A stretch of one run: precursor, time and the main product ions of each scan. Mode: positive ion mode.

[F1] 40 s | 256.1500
#MZ;RelativeIntensity
140.068;100
232.929;15
250.939;12
84.960;11
57.070;5
176.939;5
204.934;5
69.070;4
158.928;4
89.060;4
95.086;3
140.143;3
121.101;3
81.070;3
74.097;3
109.101;3
83.086;3
71.086;2

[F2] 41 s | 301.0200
#MZ;RelativeIntensity
221.059;100
186.090;25
222.063;11
185.082;9
204.033;9
187.094;3
301.016;2

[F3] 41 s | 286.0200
#MZ;RelativeIntensity
250.002;100
222.007;100
286.022;81
194.012;80
166.017;46
268.012;41
196.027;31
206.012;25
212.022;15
240.017;15
251.004;10
57.070;7
176.179;7
75.021;6
82.920;6
97.124;6
83.980;5

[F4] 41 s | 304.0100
#MZ;RelativeIntensity
223.056;100
186.090;33
224.059;15
221.059;13
185.082;12
206.030;9
187.093;5
107.060;3

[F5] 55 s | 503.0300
#MZ;RelativeIntensity
300.991;100
282.981;28
503.031;16
301.993;6
154.829;6
171.987;5
307.698;4
198.111;4
420.770;4
368.396;4
96.964;4
98.012;4

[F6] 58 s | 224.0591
#MZ;RelativeIntensity
186.090;100
224.060;45
185.082;40
187.094;14
108.068;13
155.975;10
200.972;8
177.957;6
207.138;6
99.044;2
169.064;2

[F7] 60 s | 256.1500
#MZ;RelativeIntensity
140.068;100
232.928;14
84.960;13
89.060;11
250.939;5
204.933;5
133.086;4
176.938;4
239.148;4
216.055;4
158.928;4
81.070;4
74.097;3
57.070;3
213.923;3
83.086;3
228.913;3
109.101;3
71.086;3
69.070;2
139.025;2
85.915;2
67.958;2
86.075;2
105.069;2

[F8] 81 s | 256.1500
#MZ;RelativeIntensity
140.068;100
232.928;32
84.960;17
250.939;16
158.928;15
176.938;15
204.933;13
222.944;6
102.970;5
71.086;4
123.080;4
81.070;4
95.085;3
57.034;3
61.967;3
56.902;2

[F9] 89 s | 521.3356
#MZ;RelativeIntensity
485.359;100
102.091;95
486.361;26
302.196;11
211.968;5
250.878;5
82.073;4

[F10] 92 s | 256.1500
#MZ;RelativeIntensity
140.068;100
232.929;30
250.938;20
181.084;17
204.934;16
84.960;15
176.938;8
81.070;6
222.944;6
69.070;5
95.086;4
158.928;4
123.042;4
57.070;4
141.904;4
109.101;4

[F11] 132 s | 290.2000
#MZ;RelativeIntensity
90.977;100
172.097;48
186.113;37
87.044;36
220.935;28
101.060;10
166.098;10
83.049;8
169.150;6
51.971;4

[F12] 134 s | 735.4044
#MZ;RelativeIntensity
84.081;100
298.202;50
166.159;32
123.117;14
518.736;7
166.172;7
110.096;7
116.931;6
162.926;6
257.200;6
70.068;5

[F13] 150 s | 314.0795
#MZ;RelativeIntensity
156.077;100
158.007;64
149.060;53
108.044;43
314.080;24
245.103;20
92.050;19
157.081;17
158.082;12
220.018;10
156.012;10
105.034;9
109.048;9
157.015;8
155.069;6
247.109;6
159.010;6
154.061;4
246.106;4
68.050;4
110.060;4
173.059;4
238.029;4
127.050;3
230.080;3
93.053;3

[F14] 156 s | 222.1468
#MZ;RelativeIntensity
90.977;100
222.147;84
72.045;41
163.075;15
121.101;7
178.123;7
123.080;6
119.049;6
163.039;5
58.066;5
107.086;5
87.044;5
95.049;4
119.086;4
89.059;4

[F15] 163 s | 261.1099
#MZ;RelativeIntensity
261.109;100
90.977;27
81.070;5
121.101;5
62.982;5
101.060;5
135.003;5
102.092;5

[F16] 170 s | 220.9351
#MZ;RelativeIntensity
90.977;100
193.050;12
163.075;9
119.049;4
178.122;3
58.066;3
163.039;3
161.060;3
165.054;3
81.070;2

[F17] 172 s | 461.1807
#MZ;RelativeIntensity
133.065;100
147.044;13
134.068;10
163.039;9
129.055;4
111.044;4
81.034;4
69.034;3
83.049;2

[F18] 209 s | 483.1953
#MZ;RelativeIntensity
265.104;100
312.105;74
141.016;58
483.197;31
90.977;31
125.097;28
220.934;17
436.191;11
140.069;8
142.152;8
129.976;8
79.076;6
55.914;6

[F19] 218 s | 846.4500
#MZ;RelativeIntensity
119.086;100
135.081;28
415.212;11
120.089;8
281.139;6
107.086;2
69.034;2
147.065;2

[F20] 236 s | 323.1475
#MZ;RelativeIntensity
323.146;100
101.060;12
149.023;11
128.954;8
171.188;8
124.907;7
87.044;7
301.314;7

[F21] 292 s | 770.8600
#MZ;RelativeIntensity
226.952;100
158.964;61
90.977;53
362.928;7
442.442;5
335.704;5
108.907;5
471.139;4
128.918;4
216.923;4

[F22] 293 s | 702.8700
#MZ;RelativeIntensity
226.952;100
158.964;53
90.977;45
362.926;16
184.073;13
327.225;6
294.937;4
484.148;4
351.661;3
430.912;3
75.936;3
91.980;3
87.917;3
57.003;3
97.930;2

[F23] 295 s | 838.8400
#MZ;RelativeIntensity
226.952;100
158.964;59
90.977;52
362.927;10
763.926;6
782.915;6

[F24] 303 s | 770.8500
#MZ;RelativeIntensity
226.952;100
90.977;42
158.964;40
362.929;6
486.224;4
679.146;3
416.214;3
583.989;3
107.965;3
214.812;3
241.838;3
81.982;3
91.100;2

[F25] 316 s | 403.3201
#MZ;RelativeIntensity
403.319;100
90.977;15
185.081;5
80.948;5
283.263;3
109.102;3
129.019;3
81.070;3
147.117;2
65.092;2

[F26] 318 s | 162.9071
#MZ;RelativeIntensity
105.034;100
113.964;9
106.037;8
90.977;8
116.070;8
131.974;4
135.003;3

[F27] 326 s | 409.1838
#MZ;RelativeIntensity
172.116;100
116.053;78
57.070;47
204.088;21
59.991;19
173.119;10
89.042;5
55.055;5
117.057;4
205.091;3
80.948;2

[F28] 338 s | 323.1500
#MZ;RelativeIntensity
323.146;100
87.044;11
172.096;10
59.049;9
85.029;8
71.086;7
57.070;7
251.125;6
69.070;6
113.059;6
109.101;6
127.075;6
97.065;6
99.044;5
83.049;5
74.049;5
149.155;5
78.101;4
74.933;4

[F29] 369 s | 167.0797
#MZ;RelativeIntensity
124.087;100
167.080;25
125.082;11
125.090;10
87.044;10
125.071;9
150.067;5
149.071;2

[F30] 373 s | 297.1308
#MZ;RelativeIntensity
297.131;100
87.044;27
161.019;7
157.063;7
95.085;7
116.844;7
146.934;6
168.887;6
242.985;5

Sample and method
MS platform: Q Exactive
Method: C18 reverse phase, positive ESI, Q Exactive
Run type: blank
Accession: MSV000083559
